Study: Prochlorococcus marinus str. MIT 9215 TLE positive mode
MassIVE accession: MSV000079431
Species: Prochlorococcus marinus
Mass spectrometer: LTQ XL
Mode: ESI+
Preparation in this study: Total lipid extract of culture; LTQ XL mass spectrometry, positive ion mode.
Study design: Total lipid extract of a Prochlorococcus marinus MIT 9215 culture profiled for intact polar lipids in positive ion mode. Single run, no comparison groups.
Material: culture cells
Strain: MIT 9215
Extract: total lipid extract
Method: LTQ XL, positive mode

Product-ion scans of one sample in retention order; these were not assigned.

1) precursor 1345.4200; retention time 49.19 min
Mass: 559.085, 889.011, 1006.700, 1127.013, 1220.258, 1276.239, 1281.633, 1288.032, 1289.346, 1296.341, 1297.364, 1300.613, 1301.711, 1302.832, 1306.513, 1307.539, 1309.350, 1312.105, 1312.979, 1314.373, 1316.136, 1318.507, 1320.678, 1324.293, 1325.646, 1326.385, 1327.318, 1327.974
rel. int.: 123, 96, 94, 93, 141, 190, 201, 94, 114, 147, 121, 131, 891, 157, 213, 134, 111, 227, 148, 148, 999, 134, 125, 193, 187, 180, 122, 104

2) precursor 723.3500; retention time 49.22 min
Mass: 219.189, 221.133, 223.237, 265.096, 307.239, 309.166, 311.363, 320.818, 353.165, 355.014, 371.292, 394.922, 397.223, 399.197, 415.239, 441.125, 459.167, 485.362, 503.403, 529.287, 573.238, 591.289, 617.186, 635.385, 661.325, 679.327, 686.241, 705.261
rel. int.: 296, 542, 102, 495, 151, 511, 66, 75, 625, 86, 166, 80, 767, 104, 280, 396, 200, 282, 211, 455, 485, 181, 177, 609, 119, 999, 68, 190

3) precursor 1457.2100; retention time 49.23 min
Mass: 1154.867, 1263.638, 1282.031, 1303.473, 1308.198, 1335.470, 1338.524, 1367.392, 1373.092, 1380.803, 1387.542, 1398.446, 1402.214, 1404.841, 1408.458, 1411.348, 1412.090, 1415.317, 1417.274, 1419.529, 1421.354, 1422.453, 1423.341, 1424.943, 1425.698, 1427.599, 1434.828, 1438.450
rel. int.: 272, 175, 186, 177, 182, 196, 174, 197, 168, 291, 247, 185, 999, 301, 274, 248, 194, 557, 229, 291, 351, 210, 368, 281, 229, 177, 193, 289

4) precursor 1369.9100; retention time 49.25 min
Mass: 746.007, 1029.550, 1234.644, 1239.098, 1241.671, 1243.477, 1264.514, 1265.752, 1278.702, 1282.030, 1292.375, 1294.873, 1300.269, 1301.959, 1307.384, 1314.510, 1321.926, 1324.695, 1328.195, 1330.672, 1336.877, 1339.850, 1342.294, 1343.489, 1348.259, 1350.520, 1351.592, 1360.242
rel. int.: 112, 126, 154, 117, 147, 129, 112, 126, 131, 182, 128, 158, 198, 137, 114, 188, 177, 253, 223, 219, 125, 203, 137, 999, 157, 272, 200, 121

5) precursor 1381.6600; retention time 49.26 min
Mass: 950.826, 1228.572, 1259.288, 1270.342, 1282.001, 1285.659, 1316.708, 1318.665, 1319.969, 1320.928, 1327.812, 1333.679, 1334.946, 1339.277, 1343.413, 1346.008, 1346.880, 1347.710, 1348.594, 1350.280, 1352.605, 1353.587, 1356.121, 1357.888, 1359.374, 1361.511, 1362.588, 1363.422
rel. int.: 291, 282, 306, 521, 330, 367, 472, 279, 309, 319, 273, 460, 613, 373, 505, 803, 572, 303, 294, 348, 353, 453, 994, 562, 931, 999, 437, 527

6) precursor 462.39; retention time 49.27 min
Mass: 132.043, 278.971, 280.848, 325.010, 327.003, 346.923, 385.354, 392.921, 393.833, 394.912, 402.816, 404.887, 416.899, 426.778, 444.942, 445.986
rel. int.: 101, 47, 28, 21, 33, 42, 36, 166, 51, 259, 26, 64, 32, 22, 999, 76

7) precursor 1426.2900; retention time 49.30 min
Mass: 821.877, 899.144, 1059.458, 1177.207, 1212.187, 1345.946, 1350.065, 1356.829, 1357.480, 1372.443, 1376.849, 1377.807, 1382.984, 1383.884, 1385.737, 1388.950, 1389.768, 1392.187, 1393.823, 1395.610, 1396.323, 1400.905, 1401.608, 1406.790, 1409.012, 1410.437, 1415.473, 1424.113
rel. int.: 184, 108, 104, 101, 123, 244, 225, 171, 256, 154, 102, 143, 189, 143, 208, 151, 284, 126, 350, 202, 999, 208, 130, 156, 143, 633, 173, 987

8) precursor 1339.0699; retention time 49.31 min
Mass: 1002.256, 1127.302, 1193.888, 1205.256, 1208.236, 1222.908, 1238.737, 1245.101, 1248.614, 1250.902, 1260.811, 1269.792, 1279.937, 1284.567, 1291.892, 1294.283, 1300.016, 1301.398, 1302.356, 1303.135, 1307.474, 1308.573, 1312.093, 1314.793, 1316.027, 1318.950, 1320.020, 1321.108
rel. int.: 236, 273, 233, 225, 228, 377, 292, 236, 225, 312, 256, 568, 344, 315, 255, 400, 288, 297, 413, 497, 999, 319, 440, 535, 244, 380, 992, 227

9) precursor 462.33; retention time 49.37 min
Mass: 131.994, 252.183, 278.888, 280.950, 285.114, 313.264, 324.956, 326.921, 336.775, 342.983, 346.941, 376.830, 385.280, 392.961, 394.077, 394.856, 400.980, 401.996, 402.892, 404.945, 414.893, 415.984, 416.990, 418.261, 419.162, 443.180, 444.459, 445.062
rel. int.: 153, 38, 79, 35, 24, 20, 27, 67, 28, 24, 90, 26, 36, 315, 140, 343, 25, 27, 54, 114, 28, 25, 30, 54, 22, 36, 329, 999

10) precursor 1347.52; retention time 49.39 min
Mass: 1090.174, 1134.566, 1145.020, 1163.323, 1231.380, 1239.685, 1257.073, 1269.161, 1274.315, 1277.700, 1285.623, 1289.605, 1296.754, 1300.086, 1301.179, 1304.620, 1305.399, 1312.252, 1313.263, 1314.026, 1315.542, 1317.478, 1320.466, 1322.914, 1327.199, 1328.273, 1329.779, 1333.568
rel. int.: 228, 215, 183, 241, 363, 184, 215, 218, 258, 272, 232, 518, 266, 227, 500, 999, 231, 204, 375, 211, 742, 702, 281, 324, 620, 489, 348, 313

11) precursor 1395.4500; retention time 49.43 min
Mass: 899.843, 1183.911, 1206.279, 1235.208, 1236.088, 1286.414, 1292.804, 1295.939, 1308.851, 1310.641, 1316.943, 1323.167, 1329.893, 1337.640, 1338.552, 1341.502, 1345.250, 1347.293, 1348.500, 1358.255, 1359.295, 1361.616, 1368.323, 1370.762, 1372.002, 1373.259, 1374.087, 1377.830
rel. int.: 207, 145, 112, 130, 161, 133, 113, 163, 273, 216, 166, 999, 204, 129, 130, 590, 785, 133, 285, 117, 278, 189, 165, 128, 243, 304, 166, 324

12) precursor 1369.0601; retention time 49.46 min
Mass: 637.794, 1143.334, 1246.984, 1250.684, 1276.522, 1278.818, 1291.237, 1296.885, 1298.713, 1306.554, 1308.382, 1316.237, 1319.182, 1321.015, 1322.056, 1324.035, 1330.339, 1331.154, 1333.058, 1337.213, 1338.694, 1340.281, 1341.096, 1348.305, 1349.511, 1350.420, 1352.132, 1357.219
rel. int.: 231, 567, 309, 268, 519, 372, 268, 325, 597, 461, 344, 265, 540, 303, 429, 366, 833, 362, 398, 487, 825, 678, 605, 582, 999, 309, 792, 271

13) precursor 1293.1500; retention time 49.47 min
Mass: 1027.133, 1149.261, 1163.268, 1168.163, 1168.998, 1180.644, 1191.709, 1206.713, 1208.644, 1216.166, 1218.406, 1220.296, 1242.739, 1244.025, 1245.340, 1246.440, 1247.384, 1248.699, 1250.449, 1256.043, 1258.392, 1266.460, 1269.272, 1270.281, 1271.543, 1272.879, 1273.876, 1275.144
rel. int.: 189, 223, 218, 188, 190, 343, 194, 412, 227, 215, 304, 215, 287, 538, 490, 399, 238, 576, 249, 214, 526, 265, 766, 660, 389, 596, 999, 400

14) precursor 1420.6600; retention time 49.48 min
Mass: 866.051, 878.138, 965.814, 978.045, 1078.028, 1078.987, 1089.965, 1177.862, 1189.927, 1190.951, 1196.728, 1230.739, 1289.986, 1291.206, 1296.712, 1300.177, 1314.028, 1370.640, 1373.567, 1383.143, 1384.499, 1387.822, 1391.094, 1392.011, 1394.486, 1395.778, 1396.450, 1399.635
rel. int.: 86, 67, 60, 226, 351, 76, 448, 205, 591, 154, 58, 90, 999, 164, 53, 65, 54, 104, 69, 139, 74, 193, 66, 109, 63, 127, 105, 84

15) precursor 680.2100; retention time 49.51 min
Mass: 474.734, 496.862, 542.812, 543.879, 544.870, 550.769, 552.795, 554.755, 560.628, 562.825, 564.753, 594.805, 604.722, 610.747, 611.734, 612.782, 618.879, 619.915, 620.828, 621.841, 622.720, 623.438, 632.702, 633.881, 635.205, 661.222, 662.238, 663.535
rel. int.: 118, 108, 944, 414, 360, 174, 359, 131, 305, 404, 238, 270, 148, 999, 716, 597, 232, 192, 317, 247, 467, 110, 653, 296, 111, 733, 662, 179

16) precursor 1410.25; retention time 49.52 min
Mass: 960.873, 1220.934, 1252.401, 1258.113, 1266.113, 1273.398, 1302.279, 1308.286, 1311.868, 1337.513, 1342.093, 1343.395, 1345.239, 1348.048, 1350.114, 1351.927, 1353.825, 1362.463, 1363.326, 1368.898, 1372.037, 1377.747, 1378.941, 1385.850, 1386.802, 1388.802, 1390.320, 1391.552
rel. int.: 292, 59, 61, 57, 62, 90, 72, 62, 58, 999, 140, 65, 64, 58, 96, 56, 76, 194, 66, 69, 100, 416, 319, 153, 73, 163, 90, 186

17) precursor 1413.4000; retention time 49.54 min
Mass: 635.406, 839.833, 1236.282, 1246.163, 1253.682, 1266.987, 1275.219, 1276.091, 1299.616, 1300.783, 1305.132, 1320.904, 1335.836, 1354.930, 1355.722, 1356.437, 1368.744, 1373.589, 1374.770, 1381.221, 1382.461, 1383.965, 1385.076, 1386.066, 1388.399, 1390.019, 1390.880, 1396.572
rel. int.: 100, 115, 125, 118, 100, 263, 155, 259, 98, 128, 123, 135, 101, 211, 414, 660, 238, 505, 568, 999, 285, 317, 175, 166, 329, 311, 190, 138

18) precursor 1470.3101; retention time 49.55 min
Mass: 631.722, 705.555, 966.623, 1185.240, 1190.508, 1206.800, 1336.579, 1343.261, 1364.027, 1388.761, 1393.074, 1394.036, 1395.190, 1399.433, 1405.595, 1407.244, 1408.389, 1410.420, 1421.722, 1422.774, 1429.902, 1431.486, 1436.254, 1438.065, 1438.985, 1448.042, 1451.198, 1459.214
rel. int.: 187, 190, 165, 172, 245, 192, 391, 182, 187, 716, 427, 909, 173, 329, 154, 150, 236, 399, 264, 659, 463, 173, 154, 243, 361, 999, 441, 166

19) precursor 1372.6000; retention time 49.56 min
Mass: 587.333, 776.126, 1163.280, 1178.972, 1238.397, 1260.419, 1271.802, 1274.298, 1276.467, 1286.780, 1308.019, 1310.321, 1311.453, 1319.393, 1321.451, 1323.578, 1333.678, 1335.601, 1336.633, 1337.913, 1339.856, 1344.870, 1345.915, 1347.877, 1349.000, 1350.147, 1354.102, 1355.889
rel. int.: 114, 149, 96, 133, 102, 93, 139, 108, 97, 123, 216, 99, 161, 118, 124, 97, 195, 96, 101, 180, 301, 207, 999, 590, 159, 240, 263, 168

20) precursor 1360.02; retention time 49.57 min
Mass: 1041.110, 1187.633, 1234.496, 1258.517, 1263.725, 1268.743, 1276.557, 1277.803, 1279.370, 1282.507, 1290.717, 1297.137, 1307.294, 1311.206, 1313.976, 1316.260, 1317.779, 1320.344, 1322.425, 1323.664, 1325.423, 1327.949, 1339.106, 1339.982, 1341.097, 1341.849, 1346.422, 1350.443
rel. int.: 173, 202, 320, 269, 240, 282, 245, 253, 342, 461, 212, 225, 309, 183, 999, 226, 230, 248, 173, 316, 180, 238, 380, 246, 297, 395, 266, 298

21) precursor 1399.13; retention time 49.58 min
Mass: 1148.582, 1183.985, 1235.542, 1281.382, 1287.168, 1305.889, 1329.372, 1330.372, 1334.496, 1335.534, 1336.543, 1351.480, 1361.471, 1362.389, 1363.177, 1364.081, 1364.922, 1366.619, 1372.492, 1373.677, 1374.447, 1375.400, 1377.248, 1377.873, 1379.071, 1380.017, 1380.769, 1381.471
rel. int.: 434, 421, 466, 550, 422, 530, 402, 791, 395, 384, 394, 631, 414, 474, 730, 351, 401, 365, 435, 999, 361, 468, 430, 835, 399, 399, 350, 577

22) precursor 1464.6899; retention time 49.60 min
Mass: 1279.632, 1296.750, 1353.902, 1355.370, 1360.744, 1361.378, 1384.396, 1385.307, 1389.126, 1407.193, 1408.301, 1413.416, 1415.780, 1416.968, 1418.497, 1420.518, 1426.226, 1427.720, 1428.539, 1430.526, 1431.275, 1432.904, 1433.563, 1436.715, 1444.253, 1445.264, 1446.043, 1446.811
rel. int.: 116, 118, 164, 196, 123, 272, 145, 136, 157, 813, 244, 132, 143, 725, 136, 124, 437, 123, 177, 291, 320, 286, 248, 999, 212, 265, 146, 153

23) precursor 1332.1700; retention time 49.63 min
Mass: 1082.888, 1121.404, 1181.202, 1202.820, 1220.560, 1221.983, 1226.583, 1239.971, 1250.548, 1257.935, 1263.984, 1268.140, 1279.120, 1281.721, 1287.507, 1288.728, 1289.953, 1296.079, 1300.278, 1301.130, 1304.971, 1309.232, 1312.026, 1313.640, 1314.320, 1315.373, 1321.218, 1322.883
rel. int.: 145, 181, 154, 148, 245, 339, 153, 182, 145, 442, 200, 314, 524, 302, 519, 600, 458, 237, 145, 265, 999, 269, 316, 514, 207, 161, 177, 213

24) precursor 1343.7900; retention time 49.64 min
Mass: 954.400, 1187.166, 1228.932, 1266.995, 1273.813, 1278.482, 1280.564, 1281.438, 1282.201, 1285.604, 1288.080, 1291.758, 1296.368, 1298.171, 1300.009, 1302.365, 1302.966, 1307.340, 1309.123, 1309.868, 1313.484, 1321.102, 1322.089, 1324.125, 1325.847, 1327.288, 1327.982, 1335.687
rel. int.: 199, 292, 260, 290, 237, 187, 217, 416, 396, 492, 207, 350, 223, 295, 859, 216, 504, 191, 490, 460, 261, 246, 999, 283, 464, 194, 207, 258

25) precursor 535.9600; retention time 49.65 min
Mass: 281.057, 298.890, 340.935, 398.874, 400.956, 408.911, 415.123, 466.907, 467.920, 468.908, 474.849, 476.721, 478.841, 488.782, 502.998, 517.277, 518.911
rel. int.: 735, 84, 36, 78, 22, 45, 26, 122, 36, 66, 20, 40, 34, 27, 477, 21, 999

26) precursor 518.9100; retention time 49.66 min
Mass: 221.044, 281.037, 298.783, 415.083, 502.976
rel. int.: 22, 999, 123, 40, 505

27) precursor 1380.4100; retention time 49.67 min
Mass: 944.994, 1124.714, 1223.561, 1232.487, 1243.668, 1244.680, 1262.537, 1277.411, 1310.186, 1329.856, 1332.480, 1333.658, 1334.673, 1339.492, 1342.672, 1344.509, 1346.917, 1349.114, 1349.979, 1351.199, 1355.235, 1357.099, 1359.800, 1360.800, 1362.087, 1362.917, 1363.830, 1367.134
rel. int.: 147, 144, 181, 130, 179, 185, 170, 193, 322, 223, 189, 297, 997, 145, 406, 138, 390, 448, 187, 999, 141, 188, 205, 419, 283, 176, 151, 180

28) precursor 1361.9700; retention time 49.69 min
Mass: 1193.708, 1213.015, 1218.287, 1246.837, 1255.730, 1257.147, 1261.358, 1263.701, 1286.617, 1293.279, 1294.284, 1296.936, 1311.012, 1323.198, 1324.461, 1326.621, 1328.096, 1330.480, 1334.319, 1335.737, 1336.830, 1337.694, 1338.426, 1340.945, 1341.866, 1342.699, 1344.035, 1344.859
rel. int.: 151, 465, 138, 243, 139, 220, 135, 186, 191, 365, 167, 177, 201, 195, 261, 180, 193, 192, 198, 367, 229, 999, 141, 213, 311, 157, 275, 137

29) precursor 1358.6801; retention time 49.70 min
Mass: 829.451, 908.644, 954.254, 1098.970, 1201.885, 1216.688, 1251.781, 1275.311, 1278.506, 1282.233, 1287.280, 1290.599, 1298.024, 1308.050, 1308.976, 1310.503, 1311.162, 1312.188, 1313.042, 1322.508, 1329.348, 1332.278, 1334.587, 1335.788, 1337.156, 1338.388, 1339.188, 1340.112
rel. int.: 145, 143, 147, 327, 185, 192, 170, 359, 173, 154, 250, 209, 275, 288, 214, 145, 349, 218, 272, 332, 175, 168, 639, 999, 290, 242, 438, 229

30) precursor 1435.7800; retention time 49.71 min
Mass: 1171.622, 1223.893, 1272.412, 1298.680, 1308.573, 1332.968, 1341.425, 1351.006, 1364.219, 1365.988, 1376.527, 1377.270, 1380.672, 1381.815, 1383.930, 1388.644, 1396.929, 1397.940, 1401.467, 1402.354, 1403.973, 1405.091, 1406.304, 1407.931, 1414.680, 1416.340, 1417.253, 1419.056
rel. int.: 119, 125, 120, 180, 119, 187, 401, 991, 183, 118, 137, 151, 178, 129, 163, 154, 999, 147, 268, 179, 200, 287, 158, 139, 118, 214, 156, 332
